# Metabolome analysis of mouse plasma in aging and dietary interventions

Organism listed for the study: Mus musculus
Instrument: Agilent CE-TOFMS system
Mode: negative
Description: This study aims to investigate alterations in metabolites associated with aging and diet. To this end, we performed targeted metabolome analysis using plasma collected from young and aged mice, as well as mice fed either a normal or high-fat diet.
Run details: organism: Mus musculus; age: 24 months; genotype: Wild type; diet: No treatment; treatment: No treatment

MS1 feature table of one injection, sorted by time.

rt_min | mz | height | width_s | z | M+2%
3.48 | 60.167 | 6.8e3 | 33 | - | -
3.48 | 123.990 | 2.3e3 | 15 | - | -
3.48 | 118.489 | 1.9e3 | 7 | - | -
3.48 | 121.625 | 1.6e3 | 6 | - | -
3.52 | 61.619 | 1.6e3 | 5 | - | -
3.53 | 92.147 | 1.1e4 | 5 | - | -
3.53 | 61.136 | 2.8e3 | 6 | - | -
3.53 | 60.945 | 2.5e3 | 7 | - | -
3.53 | 137.044 | 2.3e3 | 5 | - | -
3.53 | 152.060 | 2.1e3 | 4 | - | -
3.53 | 118.085 | 1.9e3 | 10 | - | -
3.53 | 94.991 | 1.5e3 | 16 | - | -
3.54 | 58.812 | 3.9e3 | 3 | - | -
3.54 | 61.359 | 2.0e3 | 5 | - | -
3.54 | 61.413 | 2.0e3 | 8 | - | -
3.55 | 121.317 | 2.2e3 | 5 | - | -
3.55 | 123.994 | 2.1e3 | 15 | - | -
3.57 | 119.988 | 6.3e3 | 12 | - | -
3.57 | 121.176 | 2.3e3 | 7 | - | -
3.57 | 118.262 | 1.9e3 | 3 | - | -
3.59 | 58.830 | 4.2e3 | 5 | - | -
3.59 | 123.990 | 2.2e3 | 4 | - | -
3.59 | 118.769 | 1.7e3 | 9 | - | -
3.60 | 92.191 | 5.0e3 | 29 | - | -
3.60 | 92.314 | 3.6e3 | 8 | - | -
3.60 | 92.616 | 1.5e3 | 4 | - | -
3.61 | 118.883 | 1.6e3 | 7 | - | -
3.61 | 155.004 | 1.6e3 | 13 | - | -
3.63 | 118.237 | 2.0e3 | 5 | - | -
3.64 | 120.921 | 2.6e3 | 5 | - | -
3.64 | 118.148 | 2.0e3 | 6 | - | -
3.64 | 121.407 | 1.9e3 | 7 | - | -
3.65 | 118.972 | 1.7e3 | 4 | - | -
3.65 | 61.710 | 1.5e3 | 6 | - | -
3.66 | 119.530 | 1.6e4 | 5 | - | -
3.66 | 120.244 | 5.7e3 | 11 | - | -
3.66 | 137.048 | 2.2e3 | 30 | - | -
3.66 | 106.022 | 2.1e3 | 29 | - | -
3.67 | 60.700 | 3.1e3 | 5 | - | -
3.67 | 61.090 | 3.1e3 | 11 | - | -
3.67 | 60.754 | 3.0e3 | 9 | - | -
3.67 | 152.064 | 2.5e3 | 10 | - | -
3.69 | 120.269 | 5.3e3 | 11 | - | -
3.69 | 120.677 | 3.1e3 | 6 | - | -
3.71 | 92.213 | 4.5e3 | 7 | - | -
3.72 | 61.687 | 1.5e3 | 6 | - | -
3.73 | 59.983 | 1.6e4 | 10 | - | -
3.73 | 60.510 | 3.9e3 | 6 | - | -
3.73 | 118.527 | 1.8e3 | 5 | - | -
3.74 | 92.314 | 3.5e3 | 6 | - | -
3.75 | 60.130 | 8.2e3 | 5 | - | -
3.75 | 58.705 | 4.1e3 | 9 | - | -
3.76 | 58.660 | 3.9e3 | 7 | - | -
3.76 | 58.537 | 2.9e3 | 5 | - | -
3.77 | 92.163 | 5.8e3 | 13 | - | -
3.77 | 60.954 | 2.7e3 | 8 | - | -
3.80 | 119.720 | 1.1e4 | 4 | - | -
3.80 | 121.452 | 1.9e3 | 6 | - | -
3.81 | 59.653 | 1.5e4 | 12 | - | -
3.81 | 119.651 | 1.3e4 | 3 | - | -
3.81 | 60.113 | 8.7e3 | 4 | - | -
3.81 | 60.212 | 6.4e3 | 4 | - | -
3.81 | 92.292 | 3.5e3 | 6 | - | -
3.81 | 194.984 | 2.3e3 | 24 | - | -
3.82 | 91.035 | 2.1e3 | 6 | - | -
3.82 | 61.345 | 2.0e3 | 7 | - | -
3.82 | 118.972 | 1.6e3 | 3 | - | -
3.83 | 120.300 | 5.2e3 | 7 | - | -
3.84 | 120.850 | 2.6e3 | 7 | - | -
3.84 | 118.161 | 2.1e3 | 5 | - | -
3.86 | 58.549 | 3.0e3 | 7 | - | -
3.86 | 120.748 | 2.8e3 | 5 | - | -
3.86 | 120.972 | 2.5e3 | 7 | - | -
3.86 | 121.561 | 1.8e3 | 7 | - | -
3.86 | 118.832 | 1.5e3 | 5 | - | -
3.87 | 92.381 | 2.8e3 | 7 | - | -
3.87 | 60.936 | 2.4e3 | 4 | - | -
3.89 | 119.689 | 1.1e4 | 9 | - | -
3.89 | 120.174 | 7.3e3 | 9 | - | -
3.89 | 60.496 | 4.1e3 | 6 | - | -
3.89 | 60.959 | 2.4e3 | 5 | - | -
3.89 | 682.023 | 1.6e3 | 49 | - | -
3.91 | 60.185 | 6.8e3 | 17 | - | -
3.91 | 61.113 | 2.7e3 | 7 | - | -
3.91 | 152.060 | 2.4e3 | 17 | - | -
3.91 | 150.045 | 1.8e3 | 5 | - | -
3.92 | 118.749 | 1.7e3 | 5 | - | -
3.93 | 60.130 | 8.3e3 | 5 | - | -
3.93 | 666.025 | 1.7e3 | 296 | - | -
3.93 | 91.033 | 1.5e3 | 7 | - | -
3.94 | 59.980 | 1.6e4 | 5 | - | -
3.94 | 59.950 | 7.2e3 | 5 | - | -
3.94 | 92.163 | 5.6e3 | 9 | - | -
3.94 | 58.821 | 4.1e3 | 5 | - | -
3.94 | 152.064 | 2.6e3 | 31 | - | -
3.94 | 92.537 | 2.0e3 | 7 | - | -
3.94 | 118.452 | 2.0e3 | 6 | - | -
3.95 | 60.207 | 6.4e3 | 11 | - | -
3.95 | 118.262 | 2.0e3 | 6 | - | -
3.96 | 119.732 | 1.0e4 | 5 | - | -
